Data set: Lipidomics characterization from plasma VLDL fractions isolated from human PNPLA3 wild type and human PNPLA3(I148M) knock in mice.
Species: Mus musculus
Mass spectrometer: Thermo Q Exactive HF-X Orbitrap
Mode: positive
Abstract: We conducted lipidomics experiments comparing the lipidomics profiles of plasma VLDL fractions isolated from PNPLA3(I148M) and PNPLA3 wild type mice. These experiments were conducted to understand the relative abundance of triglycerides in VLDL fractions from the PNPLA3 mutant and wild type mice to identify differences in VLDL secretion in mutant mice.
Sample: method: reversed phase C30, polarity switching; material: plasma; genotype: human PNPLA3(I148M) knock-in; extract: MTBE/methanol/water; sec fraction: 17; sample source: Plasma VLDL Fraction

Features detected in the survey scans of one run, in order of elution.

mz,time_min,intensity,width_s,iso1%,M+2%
350.2664,21.06,3.9e5,102,-,-
443.1832,21.06,3.1e5,16,-,-
680.5789,21.06,2.4e5,14,-,-
989.8637,21.06,2.1e5,11,93,-
425.2872,21.06,1.7e5,8,-,-
308.2433,21.07,2.3e5,9,-,-
231.1202,21.07,1.9e5,5,-,-
309.2034,21.07,1.9e5,10,-,-
356.2854,21.07,1.8e5,9,-,-
457.2772,21.07,1.7e5,10,-,-
252.1450,21.07,1.5e5,5,-,-
760.6667,21.09,4.6e5,129,-,-
276.1068,21.09,3.7e5,72,-,-
919.7164,21.09,3.3e5,4,-,-
685.4361,21.09,3.1e5,14,-,-
739.5740,21.09,3.0e5,15,-,-
219.0860,21.09,2.3e5,14,-,-
945.7312,21.09,2.3e5,3,-,-
928.8150,21.09,2.1e5,4,-,-
659.6043,21.09,2.0e5,9,-,-
249.1552,21.09,1.6e5,5,-,-
211.1806,21.10,2.7e5,211,-,-
295.2126,21.10,2.5e5,7,-,-
285.1671,21.12,2.9e5,54,-,-
224.6918,21.12,2.8e5,5,-,-
235.1553,21.12,2.6e5,16,-,-
977.8342,21.13,4.8e5,6,-,-
409.2548,21.13,3.3e5,35,-,-
415.2114,21.13,3.2e5,57,-,-
675.6586,21.13,3.0e5,21,-,-
997.8462,21.13,3.0e5,8,-,-
239.0802,21.13,2.5e5,98,-,-
243.1815,21.13,2.3e5,13,-,-
221.1759,21.13,1.8e5,4,-,-
269.1721,21.15,3.2e5,19,-,-
279.1815,21.15,2.5e5,23,-,-
350.2982,21.16,3.7e5,16,-,-
271.2267,21.16,3.7e5,34,-,-
964.9093,21.16,3.7e5,6,-,-
263.1250,21.16,3.0e5,248,-,-
549.4862,21.17,3.2e5,9,-,-
227.2118,21.17,3.0e5,44,-,-
223.1174,21.19,4.3e5,165,-,-
717.7246,21.20,4.3e5,9,-,-
300.2018,21.20,3.8e5,40,-,-
748.5248,21.20,3.5e5,14,-,-
512.3012,21.20,3.3e5,40,-,-
244.1657,21.22,4.2e5,87,-,-
290.2335,21.22,4.0e5,11,-,-
684.6120,21.22,3.2e5,45,-,-
202.1381,21.22,3.0e5,41,-,-
617.6347,21.23,4.9e5,62,-,-
359.1675,21.23,4.7e5,168,-,-
232.1122,21.23,4.5e5,260,-,-
857.7606,21.23,4.0e5,6,-,-
1071.9401,21.23,3.4e5,11,-,-
301.4880,21.23,3.1e5,10,-,-
438.2279,21.25,3.4e5,11,-,-
265.1657,21.25,2.6e5,4,-,-
229.1993,21.26,4.5e5,289,-,-
686.6577,21.26,4.4e5,12,-,-
213.0868,21.26,3.4e5,13,-,-
255.2181,21.26,2.0e5,19,-,-
959.8446,21.28,4.8e5,3,-,-
409.2550,21.29,3.7e5,115,-,-
212.4446,21.29,3.6e5,3,-,-
248.0454,21.29,3.5e5,98,-,-
231.1350,21.29,3.2e5,24,-,-
522.5083,21.29,2.3e5,11,-,-
551.5037,21.30,4.1e5,4,-,-
212.4388,21.30,3.8e5,4,-,-
415.2117,21.30,3.7e5,15,-,-
591.5649,21.30,3.5e5,6,-,-
719.6502,21.30,3.1e5,18,-,-
658.5110,21.32,2.6e5,107,-,-
329.1936,21.32,1.9e5,18,-,-
938.8168,21.33,3.2e5,4,-,-
739.5738,21.33,3.1e5,19,-,-
267.1568,21.33,1.9e5,19,-,-
913.8053,21.35,4.0e5,6,-,-
392.3137,21.35,3.8e5,86,-,-
443.3343,21.35,2.7e5,22,-,-
239.0802,21.35,2.4e5,50,-,-
475.3935,21.35,2.1e5,12,-,-
343.2243,21.35,1.8e5,16,-,-
309.1306,21.36,2.1e5,8,-,-
212.1758,21.36,1.8e5,9,-,-
271.1766,21.36,1.6e5,9,-,-
311.1829,21.36,1.4e5,12,-,-
367.3363,21.38,3.4e5,4,-,-
385.3466,21.38,3.1e5,5,-,-
986.8918,21.38,3.0e5,15,-,-
761.6719,21.38,2.3e5,18,-,-
337.2343,21.38,2.2e5,18,-,-
308.2433,21.38,2.0e5,16,-,-
722.6565,21.38,1.8e5,4,-,-
549.4820,21.38,1.8e5,12,-,-
686.4400,21.38,1.7e5,14,-,-
365.1361,21.39,3.0e5,79,-,-
728.6192,21.39,2.2e5,4,-,-
744.6755,21.39,1.9e5,11,-,-
335.2188,21.39,1.5e5,7,-,-
933.8251,21.41,3.1e5,6,71,-
272.1548,21.41,2.7e5,18,-,-
701.7286,21.41,2.1e5,19,-,-
457.2775,21.41,1.8e5,5,-,-
955.7739,21.42,3.6e5,8,82,-
685.4363,21.42,3.3e5,14,-,-
1021.8561,21.44,3.2e5,6,73,-
409.1986,21.44,2.3e5,12,-,-
356.2856,21.44,2.2e5,13,-,-
214.1802,21.44,2.0e5,7,-,-
432.2382,21.44,1.9e5,11,-,-
210.0985,21.44,1.8e5,3,-,-
577.5690,21.44,1.5e5,7,-,-
444.3238,21.44,1.4e5,9,-,-
841.7270,21.45,3.6e5,5,-,-
344.1762,21.45,3.0e5,17,-,-
725.6891,21.45,2.6e5,6,-,-
291.2541,21.45,1.7e5,11,-,-
743.6784,21.45,1.7e5,13,-,-
916.8264,21.47,3.6e5,8,-,-
1002.8485,21.47,3.3e5,4,68,-
690.6964,21.47,2.2e5,16,-,-
257.1360,21.47,1.7e5,10,-,-
799.6509,21.48,1.7e5,7,-,-
294.9390,21.48,1.4e5,10,-,-
959.8406,21.50,4.9e5,5,58,-
929.7583,21.50,4.5e5,5,66,-
233.0786,21.50,3.5e5,89,-,-
1007.8643,21.50,3.4e5,83,-,-
283.2245,21.50,2.9e5,87,-,-
979.8507,21.50,2.8e5,16,-,-
995.8395,21.50,2.2e5,4,-,-
659.6047,21.50,2.2e5,14,-,-
365.1923,21.50,1.9e5,13,-,-
751.6332,21.50,1.8e5,11,-,-
221.1013,21.50,1.7e5,9,-,-
407.3347,21.50,1.7e5,8,-,-
323.1454,21.50,1.7e5,15,-,-
453.3255,21.50,1.5e5,11,-,-
225.2074,21.50,1.3e5,7,-,-
709.6140,21.51,4.3e5,22,-,-
989.8627,21.51,2.6e5,17,-,-
437.1937,21.51,2.6e5,15,-,-
325.1618,21.51,2.4e5,17,-,-
815.7137,21.51,2.3e5,11,-,-
766.7183,21.51,2.2e5,11,-,-
231.1201,21.51,1.9e5,7,-,-
297.1671,21.51,1.8e5,8,-,-
222.1348,21.51,1.5e5,5,-,-
993.0680,21.51,1.4e5,6,-,-
399.3084,21.53,3.7e5,66,-,-
770.6906,21.53,2.7e5,14,-,-
483.2722,21.53,1.9e5,14,-,-
205.0749,21.53,1.7e5,11,-,-
765.7198,21.53,1.6e5,14,-,-
705.5908,21.54,2.0e5,15,-,-
385.2928,21.54,1.9e5,13,-,-
328.2541,21.56,4.4e5,83,-,-
279.1064,21.56,3.2e5,132,-,-
942.8487,21.56,3.1e5,6,-,-
331.2092,21.56,2.1e5,15,-,-
340.3324,21.56,1.8e5,12,-,-
518.2600,21.56,1.7e5,8,-,-
858.7921,21.57,2.6e5,4,-,-
289.1622,21.57,2.4e5,17,-,-
745.7554,21.57,2.3e5,20,-,-
313.9963,21.57,1.8e5,16,-,-
337.1045,21.58,4.3e5,25,-,-
923.7462,21.58,4.2e5,12,68,-
978.8460,21.58,3.9e5,19,-,-
859.7972,21.58,2.6e5,3,-,-
266.1966,21.58,2.4e5,18,-,-
269.1722,21.58,2.3e5,19,-,-
726.6113,21.58,2.3e5,17,-,-
341.1119,21.58,2.2e5,15,-,-
679.6353,21.58,2.2e5,6,-,-
224.9208,21.60,3.6e5,4,-,-
527.4355,21.60,3.6e5,93,-,-
230.1241,21.60,3.1e5,33,-,-
266.1477,21.60,3.0e5,30,-,-
225.9567,21.60,3.0e5,5,-,-
432.2806,21.60,2.4e5,57,-,-
381.1496,21.60,2.4e5,24,-,-
477.4785,21.60,2.3e5,116,-,-
270.1425,21.60,2.1e5,82,-,-
249.1707,21.60,2.1e5,20,-,-
225.7062,21.61,4.9e5,11,-,-
997.8107,21.61,4.2e5,7,67,-
363.3105,21.61,3.7e5,48,-,-
225.9502,21.61,3.6e5,11,-,-
689.6932,21.61,3.5e5,37,-,-
958.8466,21.61,3.4e5,3,-,-
279.1816,21.61,3.0e5,61,-,-
276.1192,21.61,2.8e5,155,-,-
771.6721,21.61,2.5e5,12,-,-
282.1919,21.61,2.1e5,6,-,-
252.1813,21.61,2.0e5,13,-,-
323.1824,21.61,1.9e5,7,-,-
248.1243,21.61,1.9e5,18,-,-
466.3765,21.61,1.6e5,15,-,-
268.1022,21.63,3.4e5,30,-,-
877.2733,21.63,3.3e5,4,-,-
259.1402,21.63,3.2e5,82,-,-
686.6576,21.63,3.2e5,11,-,-
995.8023,21.63,3.0e5,6,-,-
235.1552,21.63,3.0e5,21,-,-
246.1205,21.63,2.9e5,32,-,-
261.2425,21.63,2.4e5,18,-,-
542.4266,21.63,2.3e5,20,-,-
301.4881,21.63,2.1e5,6,-,-
329.1569,21.63,2.0e5,25,-,-
226.1299,21.63,1.9e5,49,-,-
224.9172,21.64,4.1e5,15,-,-
415.3034,21.64,3.4e5,73,-,-
667.6631,21.64,2.9e5,26,-,-
421.3517,21.64,2.7e5,28,-,-
859.7627,21.64,2.3e5,15,-,-
740.7028,21.64,2.3e5,57,-,-
325.1983,21.64,2.2e5,32,-,-
311.1448,21.64,2.0e5,18,-,-
244.1406,21.64,2.0e5,66,-,-
295.2493,21.66,2.3e5,23,-,-
240.1455,21.66,2.3e5,18,-,-
703.6897,21.66,2.2e5,35,-,-
271.1766,21.66,2.0e5,23,-,-
212.6918,21.67,4.9e5,5,-,-
748.5252,21.67,3.5e5,86,-,-
248.1354,21.67,2.9e5,242,-,-
212.9429,21.67,2.8e5,4,-,-
212.9486,21.67,2.6e5,3,-,-
906.7640,21.67,2.5e5,5,-,-
215.1755,21.67,2.3e5,68,-,-
212.6980,21.69,3.9e5,5,-,-
384.3474,21.69,2.3e5,14,-,-
551.5035,21.70,4.6e5,7,-,-
871.7169,21.70,2.8e5,3,-,-
830.8024,21.71,2.3e5,13,-,-
212.1396,21.71,1.9e5,5,-,-
257.1608,21.71,1.9e5,14,-,-
288.1302,21.73,2.0e5,6,-,-
337.2344,21.73,1.8e5,19,-,-
373.1834,21.73,1.5e5,4,-,-
229.1048,21.74,1.7e5,11,-,-
241.1296,21.76,2.4e5,61,-,-
204.1596,21.76,2.0e5,60,-,-
587.5885,21.76,1.5e5,8,-,-
341.2664,21.78,3.3e5,84,-,-
213.0869,21.78,2.2e5,38,-,-
791.6892,21.78,2.0e5,6,-,-
267.1569,21.78,1.9e5,39,-,-
311.2560,21.78,1.8e5,7,-,-
295.2493,21.78,1.8e5,13,-,-
313.9962,21.78,1.8e5,6,-,-
211.0967,21.78,1.6e5,10,-,-
729.7605,21.78,1.6e5,16,-,-
327.1779,21.78,1.5e5,19,-,-
647.6277,21.79,2.9e5,37,-,-
443.3345,21.79,2.4e5,59,-,-
265.2023,21.79,2.0e5,5,-,-
453.3255,21.79,1.7e5,20,-,-
327.0082,21.79,1.6e5,15,-,-
332.1493,21.79,1.6e5,4,-,-
751.6327,21.79,1.5e5,5,-,-
297.1672,21.79,1.5e5,7,-,-
1004.8659,21.80,2.6e5,4,-,-
571.4620,21.80,2.1e5,16,-,-
369.2978,21.80,2.0e5,55,-,-
331.2093,21.80,1.8e5,31,-,-
249.1564,21.80,1.6e5,20,-,-
311.1828,21.80,1.5e5,14,-,-
494.4773,21.80,1.5e5,5,-,-
524.3677,21.80,1.5e5,8,-,-
940.8329,21.82,3.0e5,11,60,-
769.6932,21.82,1.7e5,13,-,-
356.2854,21.82,1.7e5,17,-,-
600.4690,21.82,1.6e5,21,-,-
409.1985,21.83,2.2e5,61,-,-
291.2539,21.83,1.7e5,36,-,-
676.6622,21.83,1.4e5,7,-,-
453.3984,21.85,1.8e5,17,-,-
210.0986,21.85,1.6e5,4,-,-
277.2021,21.85,1.3e5,9,-,-
914.8193,21.86,4.1e5,4,83,-
350.2666,21.86,3.9e5,60,-,-
685.4362,21.86,3.6e5,22,-,-
895.7731,21.86,3.4e5,4,76,-
669.6288,21.86,2.5e5,15,-,-
961.8564,21.86,2.1e5,4,-,-
593.5695,21.86,1.6e5,6,-,-
341.2300,21.86,1.4e5,7,-,-
213.1098,21.88,3.6e5,85,-,-
942.8492,21.88,3.0e5,10,64,-
761.6714,21.88,2.6e5,57,-,-
341.1118,21.88,2.0e5,31,-,-
279.1442,21.88,1.8e5,15,-,-
522.5090,21.88,1.7e5,5,-,-
739.7045,21.88,1.5e5,8,-,-
311.1448,21.88,1.5e5,9,-,-
365.1923,21.88,1.4e5,5,-,-
757.6937,21.88,1.4e5,4,-,-
944.8647,21.91,4.8e5,8,56,-
869.7583,21.91,2.9e5,5,60,-
243.1566,21.91,1.9e5,40,-,-
294.1552,21.92,2.0e5,37,-,-
373.1833,21.92,1.8e5,7,-,-
746.7588,21.92,1.6e5,14,-,-
213.1711,21.92,1.4e5,18,-,-
257.1363,21.92,1.3e5,8,-,-
299.1098,21.94,3.8e5,86,-,-
981.8653,21.94,2.1e5,13,-,-
475.3937,21.94,2.0e5,11,-,-
262.0504,21.94,1.8e5,12,-,-
731.7216,21.94,1.8e5,10,-,-
325.1986,21.94,1.5e5,4,-,-
339.1779,21.94,1.4e5,8,-,-
240.1454,21.94,1.4e5,7,-,-
443.1833,21.95,3.7e5,83,-,-
313.1620,21.95,1.8e5,15,-,-
1127.1250,21.95,1.6e5,7,-,-
252.1812,21.95,1.4e5,13,-,-
354.2851,21.95,1.3e5,9,-,-
215.0792,21.97,4.2e5,85,-,-
283.1873,21.97,1.8e5,13,-,-
265.1272,21.97,1.8e5,15,-,-
757.7920,21.97,1.5e5,10,-,-
255.2180,21.97,1.5e5,12,-,-
549.4822,21.98,1.5e5,6,-,-
240.1706,22.00,2.0e5,31,-,-
621.6004,22.00,1.7e5,8,-,-
286.2377,22.01,1.9e5,24,-,-
432.2385,22.01,1.8e5,12,-,-
332.1489,22.01,1.6e5,5,-,-
207.1493,22.01,1.6e5,20,-,-
263.0816,22.01,1.4e5,13,-,-
257.1608,22.01,1.4e5,5,-,-
407.3347,22.03,2.0e5,53,-,-
323.1827,22.03,1.5e5,10,-,-
272.1549,22.04,3.1e5,63,-,-
549.5373,22.04,2.3e5,42,-,-
773.7868,22.04,2.0e5,22,-,-
345.1886,22.04,1.8e5,44,-,-
419.3153,22.04,1.8e5,13,-,-
343.2244,22.04,1.7e5,20,-,-
343.2457,22.04,1.4e5,12,-,-
886.8232,22.06,4.9e5,6,65,-
365.1923,22.06,2.1e5,6,-,-
226.2035,22.06,1.9e5,4,-,-
943.8523,22.06,1.8e5,4,-,-
730.6601,22.06,1.6e5,38,-,-
961.8204,22.07,3.0e5,6,59,-
248.1869,22.07,2.0e5,52,-,-
268.1399,22.07,1.8e5,30,-,-
294.2280,22.07,1.4e5,5,-,-
1027.9059,22.09,3.2e5,4,79,-
313.9963,22.09,2.3e5,100,-,-
323.1455,22.09,1.9e5,26,-,-
235.1303,22.09,1.8e5,33,-,-
990.8673,22.09,1.6e5,23,-,-
549.4820,22.10,1.6e5,6,-,-
522.5088,22.12,1.8e5,4,-,-
565.5376,22.12,1.7e5,28,-,-
219.6996,22.12,1.7e5,4,-,-
255.1450,22.12,1.7e5,16,-,-
750.7534,22.12,1.7e5,11,-,-
605.6000,22.12,1.7e5,13,-,-
261.1962,22.12,1.5e5,11,-,-
1001.8870,22.13,3.8e5,14,69,-
266.1729,22.13,3.3e5,84,-,-
287.1467,22.13,2.3e5,85,-,-
210.0852,22.13,2.0e5,39,-,-
509.4751,22.13,1.6e5,13,-,-
645.6661,22.15,3.8e5,80,-,-
989.8632,22.15,2.5e5,62,-,-
726.6117,22.15,2.4e5,62,-,-
309.1306,22.15,2.2e5,76,-,-
452.3582,22.15,2.2e5,32,-,-
311.1447,22.15,1.8e5,4,-,-
204.1239,22.15,1.7e5,25,-,-
251.1254,22.15,1.6e5,11,-,-
739.5741,22.16,3.5e5,58,-,-
717.7246,22.16,3.5e5,71,-,-
982.8791,22.16,3.1e5,6,-,-
231.1201,22.16,2.0e5,62,-,-
221.1013,22.16,2.0e5,33,-,-
547.2894,22.16,1.6e5,28,-,-
923.8403,22.17,4.5e5,6,77,-
344.1764,22.17,3.3e5,59,-,-
717.6144,22.17,3.1e5,33,-,-
390.2980,22.17,2.5e5,85,-,-
787.6882,22.17,1.8e5,14,-,-
469.3937,22.17,1.8e5,30,-,-
309.2034,22.17,1.7e5,10,-,-
725.6882,22.19,2.6e5,212,-,-
593.5688,22.19,1.6e5,7,-,-
421.3648,22.19,1.4e5,8,-,-
453.3254,22.20,1.8e5,24,-,-
261.1963,22.20,1.5e5,5,-,-
217.1198,22.20,1.4e5,10,-,-
